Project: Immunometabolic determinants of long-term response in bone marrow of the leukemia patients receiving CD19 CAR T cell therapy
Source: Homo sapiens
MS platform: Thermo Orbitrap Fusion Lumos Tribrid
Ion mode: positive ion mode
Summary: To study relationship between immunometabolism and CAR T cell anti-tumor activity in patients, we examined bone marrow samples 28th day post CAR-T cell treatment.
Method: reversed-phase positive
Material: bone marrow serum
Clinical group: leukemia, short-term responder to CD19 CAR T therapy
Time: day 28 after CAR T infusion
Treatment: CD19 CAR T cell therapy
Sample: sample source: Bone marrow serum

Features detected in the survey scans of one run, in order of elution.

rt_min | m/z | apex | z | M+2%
8.82 | 581.4058 | 1.6e6 | 1 | -
8.82 | 559.3924 | 1.3e6 | 2 | -
8.83 | 507.2403 | 2.7e6 | - | -
8.83 | 603.4190 | 1.7e6 | - | -
8.84 | 339.2683 | 4.5e6 | 1 | -
8.84 | 467.3478 | 3.9e6 | 1 | -
8.84 | 506.2409 | 3.8e6 | - | -
8.84 | 508.2380 | 1.6e6 | - | -
8.84 | 537.3795 | 1.5e6 | 2 | -
8.84 | 178.2873 | 1.4e6 | - | -
8.84 | 265.1511 | 1.3e6 | - | -
8.84 | 321.2578 | 1.2e6 | - | -
8.84 | 547.2677 | 8.6e5 | - | -
8.85 | 445.1775 | 2.8e6 | - | -
8.85 | 172.1696 | 1.8e6 | - | -
8.85 | 467.1592 | 1.1e6 | - | -
8.86 | 480.2127 | 1.7e6 | - | -
8.86 | 515.3664 | 1.1e6 | 2 | -
8.88 | 720.5092 | 9.7e5 | 1 | -
8.89 | 676.4843 | 1.2e6 | 1 | -
8.89 | 493.3535 | 9.0e5 | - | -
8.89 | 742.5050 | 7.7e5 | 2 | -
8.89 | 471.3400 | 7.4e5 | 2 | -
8.92 | 226.1229 | 1.7e6 | 1 | -
8.93 | 149.0233 | 2.0e6 | - | -
8.93 | 632.4583 | 1.6e6 | 1 | -
8.93 | 698.4788 | 1.2e6 | 2 | -
8.93 | 177.0547 | 9.9e5 | - | -
8.94 | 588.4320 | 2.1e6 | 1 | -
8.94 | 124.0869 | 9.0e5 | - | -
8.95 | 372.3108 | 1.9e6 | - | -
8.95 | 676.4638 | 9.4e5 | 2 | -
8.96 | 654.4527 | 1.5e6 | 2 | -
8.96 | 605.3334 | 1.4e6 | - | -
8.97 | 209.1536 | 4.0e6 | 1 | -
8.97 | 544.4056 | 2.5e6 | 1 | -
8.97 | 632.4377 | 9.6e5 | 2 | -
8.97 | 597.2707 | 9.4e5 | - | -
8.98 | 500.3794 | 3.1e6 | 1 | -
8.98 | 610.4265 | 1.7e6 | 2 | -
